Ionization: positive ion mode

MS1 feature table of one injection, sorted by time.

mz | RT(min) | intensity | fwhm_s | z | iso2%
703.683 | 15.21 | 1.1e1 | 3 | - | -
515.351 | 15.22 | 5.4e1 | 6 | - | -
165.992 | 15.22 | 4.9e1 | 33 | - | -
622.627 | 15.22 | 3.4e1 | 16 | - | -
574.540 | 15.22 | 3.3e1 | 8 | - | -
650.658 | 15.22 | 2.4e1 | 4 | - | -
525.516 | 15.22 | 2.0e1 | 9 | - | -
101.964 | 15.22 | 1.6e1 | 4 | - | -
102.507 | 15.22 | 1.5e1 | 9 | - | -
182.194 | 15.22 | 1.3e1 | 2 | - | -
188.979 | 15.22 | 1.2e1 | 6 | - | -
453.785 | 15.23 | 5.3e1 | 7 | - | -
541.202 | 15.23 | 5.0e1 | 13 | - | -
614.565 | 15.23 | 2.0e1 | 8 | - | -
575.527 | 15.23 | 2.0e1 | 6 | - | -
539.543 | 15.23 | 1.5e1 | 5 | - | -
483.472 | 15.23 | 1.4e1 | 5 | - | -
552.542 | 15.24 | 4.6e1 | 6 | - | -
562.540 | 15.24 | 3.6e1 | 10 | - | -
634.637 | 15.24 | 3.1e1 | 5 | - | -
560.518 | 15.24 | 3.0e1 | 8 | - | -
565.554 | 15.24 | 3.0e1 | 7 | - | -
660.640 | 15.24 | 2.7e1 | 6 | - | -
658.623 | 15.24 | 2.3e1 | 9 | - | -
664.684 | 15.24 | 2.2e1 | 6 | - | -
154.967 | 15.24 | 1.4e1 | 4 | - | -
655.613 | 15.24 | 1.3e1 | 3 | - | -
485.283 | 15.24 | 1.2e1 | 6 | - | -
485.495 | 15.24 | 1.1e1 | 4 | - | -
256.910 | 15.25 | 2.4e1 | 11 | - | -
113.515 | 15.25 | 1.7e1 | 11 | - | -
647.648 | 15.25 | 1.5e1 | 7 | - | -
215.126 | 15.25 | 1.2e1 | 5 | - | -
618.593 | 15.25 | 3.5e1 | 12 | - | -
576.553 | 15.25 | 3.3e1 | 8 | - | -
616.581 | 15.25 | 3.0e1 | 12 | - | -
662.648 | 15.25 | 3.0e1 | 16 | - | -
624.626 | 15.25 | 2.4e1 | 3 | - | -
644.603 | 15.25 | 2.3e1 | 4 | - | -
586.523 | 15.25 | 2.2e1 | 14 | - | -
544.488 | 15.25 | 1.5e1 | 10 | - | -
569.585 | 15.25 | 1.3e1 | 5 | - | -
967.563 | 15.25 | 1.0e1 | 6 | - | -
536.518 | 15.26 | 4.9e1 | 20 | - | -
548.511 | 15.26 | 3.9e1 | 16 | - | -
508.270 | 15.26 | 3.7e1 | 17 | - | -
494.473 | 15.26 | 2.7e1 | 4 | - | -
623.633 | 15.26 | 2.3e1 | 5 | - | -
631.596 | 15.26 | 1.8e1 | 5 | - | -
490.424 | 15.26 | 1.1e1 | 4 | - | -
605.577 | 15.27 | 2.2e1 | 4 | - | -
603.406 | 15.27 | 1.9e1 | 2 | - | -
241.885 | 15.27 | 1.7e1 | 7 | - | -
125.974 | 15.27 | 1.6e1 | 6 | - | -
101.967 | 15.27 | 1.4e1 | 3 | - | -
504.450 | 15.27 | 1.4e1 | 4 | - | -
657.614 | 15.27 | 1.4e1 | 6 | - | -
541.541 | 15.27 | 1.2e1 | 4 | - | -
566.569 | 15.28 | 4.5e1 | 4 | - | -
101.507 | 15.28 | 4.4e1 | 35 | - | -
650.643 | 15.28 | 3.2e1 | 8 | - | -
588.554 | 15.28 | 2.6e1 | 5 | - | -
715.203 | 15.28 | 1.6e1 | 8 | - | -
569.577 | 15.28 | 1.2e1 | 6 | - | -
111.960 | 15.28 | 1.2e1 | 3 | - | -
632.609 | 15.29 | 4.3e1 | 9 | - | -
138.980 | 15.29 | 3.7e1 | 32 | - | -
630.594 | 15.29 | 2.9e1 | 5 | - | -
551.536 | 15.29 | 2.5e1 | 8 | - | -
532.478 | 15.29 | 2.2e1 | 5 | - | -
583.597 | 15.29 | 1.7e1 | 14 | - | -
470.469 | 15.29 | 1.7e1 | 13 | - | -
509.282 | 15.29 | 1.3e1 | 7 | - | -
136.027 | 15.29 | 1.1e1 | 5 | - | -
538.529 | 15.30 | 5.0e1 | 13 | - | -
182.963 | 15.30 | 5.0e1 | 12 | - | -
594.593 | 15.30 | 3.9e1 | 5 | - | -
590.562 | 15.30 | 3.8e1 | 10 | - | -
704.694 | 15.30 | 2.2e1 | 6 | - | -
136.022 | 15.30 | 1.1e1 | 12 | - | -
245.880 | 15.31 | 4.4e1 | 4 | - | -
114.015 | 15.31 | 3.0e1 | 22 | - | -
518.477 | 15.31 | 1.8e1 | 7 | - | -
688.674 | 15.31 | 1.8e1 | 8 | - | -
511.493 | 15.31 | 1.6e1 | 6 | - | -
124.965 | 15.31 | 1.6e1 | 7 | - | -
535.487 | 15.31 | 1.5e1 | 4 | - | -
602.562 | 15.31 | 2.6e1 | 10 | - | -
621.611 | 15.31 | 2.3e1 | 5 | - | -
229.146 | 15.31 | 2.0e1 | 6 | - | -
558.504 | 15.31 | 1.9e1 | 5 | - | -
572.514 | 15.31 | 1.8e1 | 5 | - | -
617.584 | 15.31 | 1.7e1 | 10 | - | -
684.648 | 15.31 | 1.5e1 | 5 | - | -
509.490 | 15.31 | 1.4e1 | 9 | - | -
625.634 | 15.31 | 1.4e1 | 5 | - | -
451.787 | 15.31 | 1.4e1 | 5 | - | -
101.963 | 15.31 | 1.3e1 | 6 | - | -
534.499 | 15.32 | 4.1e1 | 28 | - | -
576.544 | 15.32 | 3.5e1 | 5 | - | -
496.482 | 15.32 | 3.0e1 | 9 | - | -
649.640 | 15.32 | 2.7e1 | 6 | - | -
244.880 | 15.32 | 1.4e1 | 7 | - | -
671.632 | 15.32 | 1.3e1 | 5 | - | -
709.102 | 15.32 | 1.3e1 | 5 | - | -
562.529 | 15.33 | 4.4e1 | 4 | - | -
223.988 | 15.33 | 4.3e1 | 13 | - | -
546.497 | 15.33 | 2.5e1 | 10 | - | -
494.803 | 15.33 | 2.3e1 | 5 | - | -
561.513 | 15.33 | 1.9e1 | 4 | - | -
185.991 | 15.33 | 1.3e1 | 5 | - | -
673.644 | 15.33 | 1.0e1 | 4 | - | -
453.778 | 15.34 | 4.6e1 | 5 | - | -
512.518 | 15.34 | 3.0e1 | 13 | - | -
638.654 | 15.34 | 2.8e1 | 11 | - | -
595.601 | 15.34 | 2.4e1 | 7 | - | -
256.912 | 15.34 | 2.2e1 | 3 | - | -
575.534 | 15.34 | 1.7e1 | 3 | - | -
703.673 | 15.34 | 1.3e1 | 4 | - | -
609.178 | 15.34 | 1.0e1 | 5 | - | -
622.625 | 15.35 | 4.7e1 | 4 | - | -
559.129 | 15.35 | 3.6e1 | 4 | - | -
117.964 | 15.35 | 2.1e1 | 3 | - | -
661.652 | 15.35 | 1.9e1 | 3 | - | -
513.511 | 15.35 | 1.7e1 | 4 | - | -
338.343 | 15.35 | 1.6e1 | 4 | - | -
467.270 | 15.35 | 1.5e1 | 8 | - | -
628.590 | 15.35 | 1.4e1 | 3 | - | -
105.955 | 15.35 | 1.3e1 | 5 | - | -
448.244 | 15.35 | 1.1e1 | 6 | - | -
223.989 | 15.36 | 4.1e1 | 39 | - | -
651.658 | 15.36 | 2.1e1 | 10 | - | -
528.544 | 15.36 | 2.0e1 | 5 | - | -
544.472 | 15.36 | 1.7e1 | 5 | - | -
560.125 | 15.36 | 1.6e1 | 3 | - | -
436.359 | 15.36 | 1.2e1 | 5 | - | -
620.616 | 15.36 | 4.5e1 | 12 | - | -
632.598 | 15.36 | 3.6e1 | 4 | - | -
156.995 | 15.36 | 2.1e1 | 7 | - | -
500.512 | 15.36 | 1.4e1 | 9 | - | -
495.485 | 15.36 | 1.2e1 | 4 | - | -
481.454 | 15.36 | 1.1e1 | 7 | - | -
112.963 | 15.36 | 1.0e1 | 4 | - | -
688.661 | 15.37 | 2.1e1 | 6 | - | -
555.574 | 15.37 | 2.0e1 | 5 | - | -
708.712 | 15.37 | 1.6e1 | 5 | - | -
188.977 | 15.37 | 1.3e1 | 3 | - | -
284.909 | 15.38 | 3.4e1 | 10 | - | -
508.282 | 15.38 | 3.3e1 | 5 | - | -
646.624 | 15.38 | 3.2e1 | 5 | - | -
100.961 | 15.38 | 3.0e1 | 11 | - | -
678.676 | 15.38 | 2.6e1 | 9 | - | -
542.552 | 15.38 | 1.8e1 | 5 | - | -
554.420 | 15.38 | 1.2e1 | 6 | - | -
592.581 | 15.39 | 5.5e1 | 15 | - | -
566.558 | 15.39 | 4.6e1 | 12 | 1 | -
548.519 | 15.39 | 4.5e1 | 11 | - | -
526.533 | 15.39 | 3.3e1 | 6 | - | -
553.552 | 15.39 | 2.6e1 | 5 | - | -
583.587 | 15.39 | 2.4e1 | 4 | - | -
577.549 | 15.39 | 1.9e1 | 5 | - | -
314.269 | 15.39 | 1.3e1 | 3 | - | -
632.615 | 15.40 | 3.9e1 | 14 | - | -
101.009 | 15.40 | 3.9e1 | 20 | - | -
515.354 | 15.40 | 3.3e1 | 3 | - | -
512.514 | 15.40 | 3.1e1 | 6 | - | -
494.454 | 15.40 | 3.0e1 | 2 | - | -
508.483 | 15.40 | 2.9e1 | 10 | - | -
652.672 | 15.40 | 2.7e1 | 6 | - | -
551.535 | 15.40 | 2.5e1 | 9 | - | -
482.468 | 15.40 | 2.2e1 | 7 | - | -
523.508 | 15.40 | 1.8e1 | 4 | - | -
456.462 | 15.40 | 1.4e1 | 7 | - | -
157.085 | 15.40 | 1.1e1 | 5 | - | -
602.561 | 15.41 | 3.1e1 | 3 | - | -
496.488 | 15.41 | 2.8e1 | 4 | - | -
609.606 | 15.41 | 2.3e1 | 4 | - | -
645.617 | 15.41 | 1.9e1 | 8 | - | -
569.586 | 15.41 | 1.9e1 | 6 | - | -
422.351 | 15.41 | 1.9e1 | 5 | - | -
541.565 | 15.41 | 1.7e1 | 6 | - | -
659.621 | 15.41 | 1.6e1 | 4 | - | -
700.658 | 15.41 | 1.5e1 | 4 | - | -
124.088 | 15.41 | 1.2e1 | 9 | - | -
610.623 | 15.42 | 4.2e1 | 16 | - | -
245.882 | 15.42 | 3.6e1 | 7 | - | -
630.583 | 15.42 | 3.2e1 | 6 | - | -
642.587 | 15.42 | 2.1e1 | 8 | - | -
702.674 | 15.42 | 1.7e1 | 6 | - | -
650.638 | 15.42 | 3.3e1 | 3 | - | -
616.570 | 15.42 | 3.1e1 | 11 | - | -
688.676 | 15.42 | 2.7e1 | 9 | - | -
603.560 | 15.42 | 2.1e1 | 5 | - | -
626.657 | 15.42 | 1.7e1 | 4 | - | -
113.515 | 15.42 | 1.4e1 | 11 | - | -
186.152 | 15.42 | 1.1e1 | 10 | - | -
576.535 | 15.43 | 3.6e1 | 6 | - | -
660.648 | 15.43 | 3.0e1 | 6 | - | -
619.599 | 15.43 | 2.4e1 | 14 | - | -
635.639 | 15.43 | 2.3e1 | 5 | - | -
